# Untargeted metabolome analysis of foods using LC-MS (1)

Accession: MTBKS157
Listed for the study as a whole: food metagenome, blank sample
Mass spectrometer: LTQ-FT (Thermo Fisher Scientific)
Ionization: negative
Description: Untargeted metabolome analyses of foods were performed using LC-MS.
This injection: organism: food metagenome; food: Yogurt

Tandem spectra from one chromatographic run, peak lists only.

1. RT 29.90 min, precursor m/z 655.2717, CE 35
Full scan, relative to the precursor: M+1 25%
469.3374  157
470.3725  52
483.4155  31
495.4041  20
513.4113  803
527.3377  30
539.4277  42
551.6382  66
557.3283  1000
573.5026  157
611.2833  32
633.2242  24
636.3812  97
637.3021  64

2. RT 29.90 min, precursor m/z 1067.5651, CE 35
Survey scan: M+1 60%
491.4313  19
492.3946  19
646.4203  30
690.4612  15
709.8669  14
710.5099  23
821.5782  15
878.4806  52
879.4684  18
1006.5061  74
1007.5891  31
1024.5330  1000
1025.5549  427
1050.4520  26

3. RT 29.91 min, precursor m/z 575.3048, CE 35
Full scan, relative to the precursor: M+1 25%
487.3969  128
488.3432  46
501.3558  50
502.4222  15
513.3380  41
514.3907  13
531.3423  1000
532.3073  234
545.3152  76
546.4326  20
557.3028  37

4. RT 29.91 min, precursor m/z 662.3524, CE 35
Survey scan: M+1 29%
238.1967  15
240.1304  35
257.2059  37
258.2161  46
385.3433  25
420.3610  15
472.4470  15
516.3752  123
531.3950  19
598.0908  16
600.4499  21
626.4138  146
627.5331  15
644.4125  1000

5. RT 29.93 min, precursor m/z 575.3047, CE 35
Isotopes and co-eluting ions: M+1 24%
469.3442  13
487.3388  125
488.4365  39
501.3629  42
502.3939  20
513.2863  42
514.3882  13
531.3519  1000
532.2951  254
545.3455  80
546.3484  17
557.3681  28

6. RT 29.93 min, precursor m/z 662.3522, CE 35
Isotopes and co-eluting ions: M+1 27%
222.0388  14
238.2184  22
240.1834  27
257.1271  45
258.1938  39
292.2812  13
385.2003  26
403.3063  11
472.4536  15
516.3743  104
531.4108  23
600.3799  19
626.4163  121
644.4274  1000

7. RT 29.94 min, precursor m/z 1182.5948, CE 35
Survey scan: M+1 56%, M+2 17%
1067.5891  61
1102.3962  18
1103.6472  67
1120.6256  129
1138.6460  32
1146.8298  41
1147.5703  264
1164.5337  1000
1165.6082  64

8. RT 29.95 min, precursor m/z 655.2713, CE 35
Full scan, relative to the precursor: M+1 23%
469.3044  125
470.3630  76
471.3965  23
513.3723  708
514.3907  316
527.3804  27
539.3499  24
551.7725  35
557.3371  1000
558.3024  455
573.9371  176
611.3264  31
637.3776  97
638.4416  31

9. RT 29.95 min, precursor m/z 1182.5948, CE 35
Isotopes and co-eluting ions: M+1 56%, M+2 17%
1067.5422  55
1068.6270  15
1102.5828  17
1103.5674  62
1104.6265  25
1120.5901  110
1121.6703  58
1138.5979  33
1146.5566  22
1147.5940  262
1148.5907  114
1164.5769  1000
1165.5685  466
1166.5736  18

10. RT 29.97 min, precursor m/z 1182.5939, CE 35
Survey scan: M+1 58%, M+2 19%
1023.5876  11
1067.5054  63
1085.5989  12
1102.6884  28
1103.5568  61
1120.5559  112
1138.7239  30
1146.6531  22
1147.5739  273
1164.5681  1000
1165.6753  38

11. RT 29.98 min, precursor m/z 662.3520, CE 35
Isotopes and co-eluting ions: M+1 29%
238.1252  23
240.1594  29
257.0686  59
258.2384  35
385.2541  31
420.3106  17
472.3481  22
516.4733  120
597.8795  34
600.4669  22
626.3663  131
644.3953  1000
647.6001  31
653.7200  19

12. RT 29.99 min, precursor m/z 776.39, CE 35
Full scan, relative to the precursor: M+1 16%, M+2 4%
543.3278  66
587.3611  148
674.4097  71
687.4734  123
688.5568  76
701.4731  48
713.4051  198
714.5208  90
731.4548  1000
732.5358  422
745.4603  136
746.5201  59
757.3703  496
758.3524  223

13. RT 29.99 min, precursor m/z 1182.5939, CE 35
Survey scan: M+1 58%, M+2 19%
1067.5975  63
1068.7231  15
1102.7509  21
1103.5715  50
1104.5844  26
1120.5693  104
1121.6870  47
1138.6232  26
1139.7529  11
1147.5094  247
1148.5782  102
1164.6128  1000
1165.5679  363
1166.6466  18

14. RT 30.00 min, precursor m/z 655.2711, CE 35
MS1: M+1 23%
469.3369  123
470.3252  81
471.3380  45
513.3786  681
514.3590  346
527.3373  32
540.4315  36
552.0246  89
557.3239  1000
558.3392  506
573.9670  238
633.5021  38
637.3409  136
638.3981  53

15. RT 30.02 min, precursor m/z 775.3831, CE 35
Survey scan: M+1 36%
543.3851  96
587.3959  189
674.4499  79
687.5143  200
701.4361  56
713.5222  215
727.4117  84
729.7209  50
730.5627  457
731.4437  1000
745.0370  72
745.6386  114
756.9019  186
757.5308  431

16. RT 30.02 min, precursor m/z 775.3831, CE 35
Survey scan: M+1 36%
543.3587  87
587.3551  160
674.4318  85
687.4214  142
688.4698  57
701.4481  57
713.4282  208
714.4853  79
727.4525  70
731.4636  1000
732.4149  356
745.4363  169
757.4163  589
758.4516  187

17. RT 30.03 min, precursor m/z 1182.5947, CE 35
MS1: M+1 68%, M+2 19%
974.4855  14
1067.6448  70
1102.7039  23
1103.6895  64
1120.5676  128
1138.5482  33
1146.8643  34
1147.5706  271
1164.5479  1000
1165.5117  50

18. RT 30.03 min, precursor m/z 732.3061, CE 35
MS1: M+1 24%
369.2525  64
387.3991  14
467.2728  91
696.3503  52
714.3594  1000

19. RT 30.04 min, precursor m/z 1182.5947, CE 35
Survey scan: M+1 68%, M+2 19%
1067.5752  62
1068.6483  18
1102.6270  21
1103.6180  53
1104.6957  21
1120.6488  108
1121.6335  44
1138.5172  30
1147.0007  40
1147.6279  206
1148.6868  93
1164.6045  1000
1165.5818  334
1166.6584  21

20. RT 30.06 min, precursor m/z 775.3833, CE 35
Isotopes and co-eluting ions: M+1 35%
543.4076  103
587.4210  177
656.3560  46
669.3792  65
674.4223  89
683.4455  44
687.5341  218
701.4914  65
713.3789  271
727.5316  99
730.6507  379
731.5214  1000
745.4905  187
757.4300  646

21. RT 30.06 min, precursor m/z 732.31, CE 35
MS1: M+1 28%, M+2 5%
369.2742  68
387.3848  14
449.2465  16
467.2381  99
696.4367  48
714.3463  1000

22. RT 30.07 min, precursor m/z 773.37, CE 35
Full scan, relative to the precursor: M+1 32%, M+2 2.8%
354.3171  36
384.3118  17
426.2413  14
428.3016  17
488.3646  12
557.3033  25
667.4770  18
672.4625  41
685.3719  96
699.4545  26
711.4725  106
729.3936  1000
743.3087  28
755.4600  87

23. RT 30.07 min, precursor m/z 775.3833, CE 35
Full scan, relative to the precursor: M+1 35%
543.3810  88
587.3806  173
674.4052  88
687.4252  141
688.4717  58
713.4406  220
714.5217  88
727.4269  81
731.4421  1000
732.4362  366
745.4963  179
746.4777  65
757.4325  597
758.3973  201

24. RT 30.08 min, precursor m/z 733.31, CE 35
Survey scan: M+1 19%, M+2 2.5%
369.2880  52
370.2258  10
387.2944  12
467.2827  85
468.3559  18
696.3883  51
697.3531  14
714.3665  1000
715.3730  332

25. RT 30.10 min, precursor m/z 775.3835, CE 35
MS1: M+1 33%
499.3574  43
543.3483  110
587.3134  175
669.3563  39
674.4901  77
687.3953  207
701.4783  50
713.4761  248
727.4409  68
730.6053  231
731.4714  1000
745.4111  176
756.8320  52
757.4506  545

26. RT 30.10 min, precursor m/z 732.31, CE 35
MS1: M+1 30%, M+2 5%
369.2610  63
387.3253  16
449.2272  15
467.3059  91
670.4232  11
696.3672  51
714.3317  1000

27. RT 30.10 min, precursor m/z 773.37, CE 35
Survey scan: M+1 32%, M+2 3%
354.3055  32
384.1558  21
426.2313  13
428.1322  16
557.3475  26
614.3768  13
667.4598  34
672.3723  31
685.4854  97
699.5167  45
711.3900  109
729.4387  1000
743.5184  29
755.4739  117

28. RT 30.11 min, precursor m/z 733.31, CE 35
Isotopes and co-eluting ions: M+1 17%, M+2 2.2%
369.2504  63
370.2858  14
387.3067  11
449.2740  12
467.3060  94
468.3091  24
696.2992  46
697.4246  17
714.3640  1000
715.3659  329

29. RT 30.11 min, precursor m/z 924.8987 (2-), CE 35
673.3460  22
742.5134  38
748.3539  22
757.4681  237
764.4846  46
779.5199  1000
885.4778  48
893.9177  128
900.9858  33
902.9196  55
915.9684  72
1268.5856  31
1559.6666  284
1560.7864  44

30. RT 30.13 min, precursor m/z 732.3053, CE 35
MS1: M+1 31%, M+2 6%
369.2527  56
370.3435  12
387.2584  16
449.2385  13
467.2482  90
468.3638  28
670.3185  12
696.3404  53
697.2755  20
714.3567  1000
715.4148  340

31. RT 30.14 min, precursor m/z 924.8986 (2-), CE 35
290.2641  27
673.3606  27
742.4322  31
757.4560  269
764.5137  30
770.5142  26
779.5351  1000
885.5800  38
893.9068  126
902.9162  103
916.0629  71
1268.5743  34
1559.6267  290
1560.5475  69

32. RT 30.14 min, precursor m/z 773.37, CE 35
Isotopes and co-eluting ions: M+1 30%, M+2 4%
354.3588  24
384.3119  18
428.2772  17
557.1656  31
667.3536  27
672.5219  29
685.4492  92
699.5333  35
711.3708  97
729.4947  1000
743.3312  29
755.5005  90

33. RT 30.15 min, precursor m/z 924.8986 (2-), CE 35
290.1561  29
742.8015  28
748.4965  20
757.6076  235
764.6263  29
770.5714  33
779.6031  1000
885.5264  27
894.1705  133
901.2771  21
903.0814  60
916.0690  114
1559.6288  185
1560.6232  118

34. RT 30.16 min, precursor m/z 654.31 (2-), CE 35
240.1383  102
337.1666  77
355.3013  80
452.2921  107
470.3044  463
503.4124  48
539.4094  382
551.3298  82
573.3862  153
618.3666  49
624.3057  47
633.0574  36
636.3758  1000
637.3590  228

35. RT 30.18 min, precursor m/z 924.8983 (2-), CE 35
742.4543  35
748.4573  27
757.5239  270
764.3925  40
770.4412  32
779.4656  1000
885.5428  37
893.9885  151
901.0175  29
902.9808  67
915.9471  86
1268.6364  24
1559.5817  277
1560.7325  38

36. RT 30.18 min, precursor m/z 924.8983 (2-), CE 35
290.0577  22
742.6768  33
757.6816  240
764.5987  39
770.6393  29
779.6165  1000
780.5764  18
885.4200  30
894.2972  115
903.2764  73
907.2096  20
916.1089  94
1559.6334  194
1560.7004  104

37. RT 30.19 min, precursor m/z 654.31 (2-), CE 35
222.1983  41
240.2009  108
337.1329  48
355.2314  86
452.2875  117
470.3662  556
503.3799  47
539.3582  382
551.4183  55
573.3678  153
618.2946  42
624.3078  40
636.3682  1000
637.2869  219

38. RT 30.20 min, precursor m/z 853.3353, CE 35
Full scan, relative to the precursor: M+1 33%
446.3860  28
508.3596  26
637.3420  95
667.3704  80
672.3280  14
693.4734  60
711.4457  942
737.3622  437
752.4460  29
755.4705  1000
791.3646  38
809.3085  67
817.2830  12
835.3644  51

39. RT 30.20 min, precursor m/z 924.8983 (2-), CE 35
742.5822  23
757.7076  199
758.4810  37
764.6378  31
779.6633  1000
780.4693  115
885.5203  24
894.2608  88
903.1985  53
915.9554  103
916.5927  59
1559.5922  173
1560.6444  126
1561.6711  32

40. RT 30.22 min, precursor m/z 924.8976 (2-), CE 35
290.0952  30
742.6400  47
748.6042  28
757.6666  231
764.3790  25
770.5405  24
779.5999  1000
885.4366  29
894.1933  126
903.1880  92
916.0745  68
1268.6088  33
1559.6676  212
1560.6559  103

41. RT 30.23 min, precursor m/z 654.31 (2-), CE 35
222.1307  41
240.1468  99
337.2169  65
355.2808  63
452.3010  93
470.4020  494
503.3636  42
539.3904  332
551.4169  58
573.4547  98
618.3592  70
624.4398  42
636.3669  1000
637.3444  216

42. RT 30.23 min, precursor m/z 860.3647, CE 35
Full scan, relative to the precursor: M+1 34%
369.2206  18
467.2798  40
472.2988  11
595.4379  24
613.2110  22
780.3947  19
781.4806  34
798.4225  104
799.4006  97
816.3625  34
824.3832  170
825.4580  168
842.4214  1000
843.3962  832

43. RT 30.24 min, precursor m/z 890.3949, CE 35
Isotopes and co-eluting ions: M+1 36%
487.4271  13
597.3121  45
646.4663  41
725.3372  38
726.3651  178
743.4064  136
744.3727  40
761.4800  58
854.3853  211
872.4269  1000

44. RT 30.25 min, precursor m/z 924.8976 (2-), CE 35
742.7018  25
757.4428  77
758.1196  132
764.6707  36
770.6269  28
779.6760  1000
780.4849  142
894.2376  76
894.9662  23
903.3190  59
916.1906  134
1559.5931  134
1560.6510  148
1561.5944  49

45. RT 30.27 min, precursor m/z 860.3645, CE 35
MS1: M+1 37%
369.2509  26
467.2476  38
472.3596  16
595.3789  23
613.3411  19
780.3701  25
781.3237  25
798.3933  81
799.4666  104
816.3823  34
824.3641  157
825.4392  173
842.3903  1000
843.3848  830

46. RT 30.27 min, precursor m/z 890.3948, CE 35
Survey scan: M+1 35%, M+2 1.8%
597.3021  42
646.4346  45
725.4105  54
726.3720  174
743.4041  143
744.4493  50
761.5264  46
854.3446  184
872.4688  1000

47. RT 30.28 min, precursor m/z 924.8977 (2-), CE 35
757.7212  308
758.5615  55
764.7020  58
770.7042  44
779.4776  1000
780.0850  766
885.4937  41
893.8938  67
894.6835  114
903.3400  112
916.1535  239
1559.6040  236
1560.6427  193
1561.7177  65

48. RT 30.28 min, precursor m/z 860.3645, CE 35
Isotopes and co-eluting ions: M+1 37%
467.2561  32
595.3599  20
613.3364  22
781.3769  25
798.4099  62
799.4088  105
800.5241  21
816.3948  33
824.3974  121
825.4404  192
826.4980  30
842.4834  980
843.3616  1000
844.3714  185

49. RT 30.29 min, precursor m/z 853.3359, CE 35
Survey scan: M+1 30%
446.2419  25
508.1725  27
637.3968  103
667.5139  67
672.5181  18
693.5204  80
711.5302  890
737.4158  441
752.4583  39
755.4138  1000
791.4209  22
809.3477  67
817.4331  11
835.3249  58

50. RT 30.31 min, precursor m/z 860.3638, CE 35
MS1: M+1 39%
369.2496  22
467.2591  35
595.3284  29
613.4692  17
780.3480  29
781.4238  27
798.3958  95
799.5007  96
807.4948  13
816.3400  44
824.4067  151
825.4327  179
842.4115  1000
843.3823  782

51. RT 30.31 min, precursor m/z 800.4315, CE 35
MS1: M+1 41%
242.0768  77
250.1366  66
259.1465  80
352.3056  51
356.1702  238
484.2673  61
502.4395  1000
548.5232  90
557.4658  203
601.4794  44
694.4722  95
739.5690  46
770.5546  32
782.4492  197

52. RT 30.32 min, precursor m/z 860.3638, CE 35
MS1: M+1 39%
467.3549  29
595.3251  24
613.3214  23
781.4713  32
798.4667  58
799.4150  90
800.4745  31
816.4150  38
824.4030  130
825.3857  192
826.5105  56
842.4285  763
843.4386  1000
844.3911  299

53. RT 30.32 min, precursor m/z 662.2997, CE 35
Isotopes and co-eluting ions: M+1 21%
432.3522  93
471.2930  41
513.2700  51
525.3610  57
543.3992  88
552.3771  43
570.3395  204
582.3304  256
600.3530  1000
614.3708  149
618.4272  149
626.4262  53
632.4173  296
644.3408  464

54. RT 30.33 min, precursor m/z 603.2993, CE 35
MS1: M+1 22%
272.2041  25
341.2609  45
353.1635  30
371.2322  244
415.2194  254
438.3062  17
442.2832  45
511.3175  17
529.4099  35
541.2983  143
555.4107  31
559.3603  1000
573.3611  105
585.3245  459

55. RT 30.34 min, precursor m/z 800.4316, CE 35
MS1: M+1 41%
242.2021  117
250.2013  77
259.2231  68
352.2957  58
356.2588  311
484.3998  69
502.2797  1000
548.4393  100
557.4749  255
601.3669  36
650.5328  27
694.5765  59
739.5301  33
782.4063  185

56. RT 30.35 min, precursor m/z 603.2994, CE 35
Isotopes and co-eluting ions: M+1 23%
260.2424  19
272.1025  20
341.2893  44
353.3521  23
371.2862  234
412.4158  19
415.3298  252
442.2126  52
529.4188  32
541.3629  144
555.4022  36
559.3704  1000
573.3535  94
585.3154  424

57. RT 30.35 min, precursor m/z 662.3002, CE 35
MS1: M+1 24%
414.2436  65
432.2607  97
513.2866  59
525.3597  56
543.4131  107
552.3430  41
570.3433  194
582.4175  287
600.3344  1000
614.3681  146
618.3498  150
626.3069  54
632.3976  352
644.3434  482

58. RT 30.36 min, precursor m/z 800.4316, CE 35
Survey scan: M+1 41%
242.2189  90
250.1227  50
259.1429  68
352.2833  53
356.2217  253
484.2546  59
502.3481  1000
503.4063  218
548.4508  89
557.3789  177
558.3702  61
694.5529  59
782.4776  156
783.4597  79

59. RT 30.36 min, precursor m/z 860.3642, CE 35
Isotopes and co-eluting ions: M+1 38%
467.3325  35
595.3481  22
613.3752  24
781.3632  29
798.3959  61
799.3885  106
800.3878  25
816.3947  30
824.4466  149
825.4075  193
826.5323  36
842.4230  954
843.4006  1000
844.4088  222

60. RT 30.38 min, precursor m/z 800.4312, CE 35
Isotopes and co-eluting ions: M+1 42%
242.1718  86
250.2475  52
259.1319  68
352.2951  55
356.1891  242
458.3201  22
484.2115  46
502.3799  1000
548.3976  84
557.4301  214
601.4208  62
694.5580  99
739.4357  44
782.4327  205

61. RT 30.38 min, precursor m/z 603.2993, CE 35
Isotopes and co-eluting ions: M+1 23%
272.1126  23
341.3295  47
353.1824  21
371.2435  205
412.4103  21
415.2269  254
442.2887  71
511.3382  20
529.4374  31
541.4001  147
555.3976  30
559.3906  1000
573.3394  80
585.3871  396

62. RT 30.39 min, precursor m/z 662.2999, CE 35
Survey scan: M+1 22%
238.1397  35
432.2774  110
513.0691  39
525.3871  43
543.2993  73
570.4011  182
582.4697  193
600.4052  1000
608.3234  40
614.3318  115
618.4696  165
626.5096  50
632.3818  256
644.3572  349

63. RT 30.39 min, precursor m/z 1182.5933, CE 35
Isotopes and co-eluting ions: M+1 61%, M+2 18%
974.4684  14
1023.6256  11
1067.5344  65
1102.5641  20
1103.6680  81
1120.6141  135
1138.6407  35
1146.6707  29
1147.6270  270
1164.5398  1000
1165.5396  62

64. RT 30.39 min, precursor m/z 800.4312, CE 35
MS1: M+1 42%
242.1285  104
250.1938  52
259.1252  76
352.3346  46
356.2242  221
484.4175  49
502.2917  1000
503.3179  219
548.5213  63
557.3765  185
558.4197  42
694.5424  58
782.4065  172
783.4507  55

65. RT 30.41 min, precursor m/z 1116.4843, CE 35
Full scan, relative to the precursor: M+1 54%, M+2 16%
467.3235  12
630.4358  31
710.5248  13
728.3958  33
1036.4915  32
1037.4741  47
1054.5093  99
1055.5782  94
1063.5327  16
1072.5823  67
1080.5402  137
1081.4867  265
1098.4803  746
1099.4625  1000

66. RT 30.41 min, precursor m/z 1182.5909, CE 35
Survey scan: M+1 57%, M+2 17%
974.5443  11
1067.6375  60
1102.7504  25
1103.6311  66
1120.5814  129
1138.5662  33
1146.8146  37
1147.6746  272
1164.5708  1000
1165.5410  57

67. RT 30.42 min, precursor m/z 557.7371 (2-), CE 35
369.2472  30
467.2287  21
518.0925  15
527.0164  76
536.0543  25
540.1534  402
540.8836  45
548.9272  1000
630.3364  28
728.3356  38

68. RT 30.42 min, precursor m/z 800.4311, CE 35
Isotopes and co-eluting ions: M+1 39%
242.0382  107
259.1722  79
352.2912  58
356.2100  229
357.3070  74
484.4430  55
502.2919  1000
503.3751  275
548.3940  81
557.4203  186
694.4768  61
739.4929  57
782.4378  183
783.4224  86

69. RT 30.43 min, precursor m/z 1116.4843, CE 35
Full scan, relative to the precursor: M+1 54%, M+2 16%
630.3632  22
711.3867  14
728.3262  41
1036.3977  23
1037.4985  38
1054.4827  61
1055.5602  76
1072.5359  56
1080.4451  108
1081.4897  255
1082.5748  53
1098.4683  645
1099.4464  1000
1100.4249  157

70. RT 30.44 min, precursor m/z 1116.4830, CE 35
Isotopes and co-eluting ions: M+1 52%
467.3652  19
586.4323  14
630.3391  42
711.3492  14
728.4821  38
1036.4055  27
1037.3977  38
1054.4891  99
1055.4781  87
1072.5696  45
1080.4453  146
1081.4716  294
1098.4568  744
1099.4751  1000

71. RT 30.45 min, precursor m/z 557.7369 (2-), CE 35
369.2859  25
467.2562  19
518.0250  14
526.8301  31
527.5192  18
535.8356  14
540.1452  385
540.8777  53
548.9412  1000
630.3903  36
728.3470  29

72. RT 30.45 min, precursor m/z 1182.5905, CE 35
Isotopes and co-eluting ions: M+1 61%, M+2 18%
974.5234  13
1067.5807  61
1085.4240  10
1102.5552  18
1103.5574  72
1120.5920  118
1138.6544  24
1146.8521  39
1147.5686  256
1164.5657  1000
1165.5326  52

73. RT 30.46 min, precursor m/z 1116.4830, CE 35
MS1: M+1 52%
630.3963  26
728.4025  31
1036.4722  24
1037.5573  30
1054.4664  62
1055.4873  78
1072.4946  55
1073.6296  18
1080.6213  128
1081.5276  202
1082.5469  53
1098.5057  623
1099.4916  1000
1100.5649  242

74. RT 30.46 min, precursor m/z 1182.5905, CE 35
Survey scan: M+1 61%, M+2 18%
1067.6282  58
1068.6583  23
1102.6016  23
1103.5248  60
1104.6361  33
1120.5928  98
1121.6013  49
1138.5652  28
1146.5662  12
1147.5952  240
1148.5642  110
1164.5863  1000
1165.5781  439
1166.6887  27

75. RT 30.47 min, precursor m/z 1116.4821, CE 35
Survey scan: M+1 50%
586.3414  18
630.4327  27
710.4028  20
728.4227  37
1036.4612  27
1037.5564  44
1054.4763  79
1055.5681  95
1063.5115  18
1072.5791  60
1080.6699  174
1081.5150  240
1098.5039  729
1099.4530  1000

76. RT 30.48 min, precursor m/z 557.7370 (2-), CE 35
369.3620  28
467.2211  21
526.8531  45
527.4963  22
535.8589  16
540.1726  378
540.9258  32
548.9606  1000
630.3505  34
728.3416  27
729.4363  11

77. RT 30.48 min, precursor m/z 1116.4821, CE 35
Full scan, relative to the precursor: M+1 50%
630.5096  16
710.2450  16
728.4336  35
1036.5270  20
1037.4431  30
1054.5007  77
1055.5188  86
1072.5237  46
1080.4379  107
1081.4875  223
1082.5259  40
1098.4668  626
1099.5044  1000
1100.5635  156

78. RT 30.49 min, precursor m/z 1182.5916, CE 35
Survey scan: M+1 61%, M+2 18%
1067.6001  55
1068.5925  26
1102.7412  27
1103.6368  47
1104.5627  27
1120.6085  92
1121.6671  45
1138.5437  31
1146.7141  33
1147.6104  253
1148.5625  84
1164.5856  1000
1165.5353  365
1166.5559  17

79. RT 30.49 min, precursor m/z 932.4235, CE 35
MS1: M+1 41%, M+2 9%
759.4879  18
844.4472  102
870.4968  16
888.4499  1000
914.4622  11

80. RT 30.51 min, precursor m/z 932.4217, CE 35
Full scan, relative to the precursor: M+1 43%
759.3692  18
844.4339  96
870.4144  21
888.4181  1000
914.5003  11

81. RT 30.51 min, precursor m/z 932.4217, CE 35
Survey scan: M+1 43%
759.4429  19
844.5060  80
845.5688  19
870.4996  17
888.4331  1000
889.3957  207

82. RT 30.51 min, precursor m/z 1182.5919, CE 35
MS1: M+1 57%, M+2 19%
1067.6201  67
1068.6050  17
1102.6484  27
1103.6287  54
1104.6895  26
1120.5803  103
1121.6471  45
1138.5691  34
1146.4829  21
1147.6010  252
1148.6085  108
1164.5518  1000
1165.5527  444
1166.5652  22

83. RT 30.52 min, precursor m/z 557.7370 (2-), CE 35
369.3251  18
467.2834  15
518.0771  11
527.0526  61
535.8638  15
540.2115  215
540.9789  67
548.9637  1000
549.8782  30
630.3632  20
728.3099  21

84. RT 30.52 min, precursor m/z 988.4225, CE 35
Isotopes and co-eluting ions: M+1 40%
502.4055  18
600.2921  26
899.4968  74
900.3525  17
909.4033  28
925.3580  18
926.4626  64
927.4639  82
943.2108  186
944.3674  93
952.3602  92
953.3931  139
970.4509  532
971.5376  1000

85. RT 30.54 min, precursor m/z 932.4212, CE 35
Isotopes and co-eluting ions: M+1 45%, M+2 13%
759.4506  24
844.4006  104
870.4893  16
888.4130  1000

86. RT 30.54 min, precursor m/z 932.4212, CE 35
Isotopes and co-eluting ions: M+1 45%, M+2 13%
759.4604  20
844.4848  81
845.4911  24
870.4767  18
888.4318  1000
889.4197  232
914.3920  11

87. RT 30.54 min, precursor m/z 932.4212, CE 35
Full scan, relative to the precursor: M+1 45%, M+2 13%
760.4590  13
844.6157  12
845.5038  64
846.5281  16
871.5123  14
889.3602  1000
890.4178  239

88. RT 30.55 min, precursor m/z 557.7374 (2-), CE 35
369.2425  15
467.2766  11
518.0481  11
527.0506  44
535.8082  13
540.2179  214
540.9034  59
549.0026  1000
549.8725  20
630.3668  21
727.5300  10
728.3429  17

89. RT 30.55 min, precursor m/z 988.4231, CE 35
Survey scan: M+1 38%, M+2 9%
502.1123  17
899.5106  30
900.2587  47
908.4125  17
909.3871  28
926.4082  61
927.4814  81
942.7074  37
943.3265  116
944.3253  178
952.4102  89
953.4579  128
970.4285  479
971.4276  1000

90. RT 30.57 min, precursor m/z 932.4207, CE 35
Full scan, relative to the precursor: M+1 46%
759.4230  23
844.4530  76
845.6035  33
870.4318  18
888.4625  1000
889.4130  324
914.3611  11

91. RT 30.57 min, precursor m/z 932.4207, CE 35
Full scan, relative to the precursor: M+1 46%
760.5019  21
844.5485  12
845.5071  78
846.5517  46
871.4133  16
889.3958  1000
890.4398  544
